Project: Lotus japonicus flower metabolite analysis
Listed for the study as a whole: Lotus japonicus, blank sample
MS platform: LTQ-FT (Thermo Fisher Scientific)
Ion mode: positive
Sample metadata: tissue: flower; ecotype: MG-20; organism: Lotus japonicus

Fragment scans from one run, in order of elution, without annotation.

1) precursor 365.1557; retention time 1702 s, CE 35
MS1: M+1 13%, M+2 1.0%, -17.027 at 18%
# m/z	relative abundance (%)
126.981	5
230.895	35
248.760	96
249.932	5
319.989	14
348.104	100
349.229	13

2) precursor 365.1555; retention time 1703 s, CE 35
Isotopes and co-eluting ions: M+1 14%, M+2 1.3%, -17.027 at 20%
# m/z	relative abundance (%)
230.894	36
248.819	84
249.937	7
303.228	4
348.088	100
349.173	11

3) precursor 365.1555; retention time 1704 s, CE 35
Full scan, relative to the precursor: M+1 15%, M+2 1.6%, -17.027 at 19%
# m/z	relative abundance (%)
126.996	6
230.862	35
248.132	7
248.851	77
250.045	5
319.964	9
348.124	100
349.204	12

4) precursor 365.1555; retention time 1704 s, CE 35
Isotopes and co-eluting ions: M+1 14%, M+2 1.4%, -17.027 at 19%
# m/z	relative abundance (%)
126.905	5
230.857	31
248.312	10
248.948	65
249.887	5
303.133	4
348.089	100
349.107	11

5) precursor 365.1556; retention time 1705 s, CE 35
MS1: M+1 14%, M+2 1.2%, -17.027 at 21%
# m/z	relative abundance (%)
230.909	31
248.218	14
248.863	64
249.965	6
348.077	100
349.245	9

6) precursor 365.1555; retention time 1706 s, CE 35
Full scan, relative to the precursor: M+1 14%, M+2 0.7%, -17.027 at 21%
# m/z	relative abundance (%)
126.971	5
230.876	33
248.792	94
249.988	5
348.079	100
349.075	12

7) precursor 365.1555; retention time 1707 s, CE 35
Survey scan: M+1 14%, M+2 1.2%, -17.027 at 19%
# m/z	relative abundance (%)
127.050	5
230.856	30
248.243	10
248.883	73
249.980	6
303.033	4
319.867	11
320.673	68
348.081	100
349.148	15

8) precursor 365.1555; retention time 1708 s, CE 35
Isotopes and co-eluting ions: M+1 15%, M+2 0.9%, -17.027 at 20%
# m/z	relative abundance (%)
127.030	4
230.893	33
248.226	13
248.893	76
249.973	5
321.692	5
348.085	100
349.173	8

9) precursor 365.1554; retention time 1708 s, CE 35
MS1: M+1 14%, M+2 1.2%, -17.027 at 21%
# m/z	relative abundance (%)
126.962	5
230.813	36
248.247	8
248.897	74
249.976	7
321.857	4
348.132	100
349.168	9

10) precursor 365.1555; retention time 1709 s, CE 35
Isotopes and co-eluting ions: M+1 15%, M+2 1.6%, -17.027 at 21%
# m/z	relative abundance (%)
127.002	7
230.820	31
248.825	80
249.843	4
302.897	5
320.136	15
320.746	56
348.045	100
349.215	12

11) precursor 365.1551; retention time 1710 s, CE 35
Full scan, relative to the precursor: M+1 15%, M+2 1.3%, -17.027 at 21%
# m/z	relative abundance (%)
126.996	5
230.886	34
248.820	82
249.930	6
303.041	4
321.748	4
348.106	100
349.074	10

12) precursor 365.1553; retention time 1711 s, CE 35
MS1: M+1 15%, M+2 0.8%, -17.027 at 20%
# m/z	relative abundance (%)
126.937	4
230.859	31
248.848	84
249.922	6
303.088	5
320.025	9
348.120	100
349.289	9
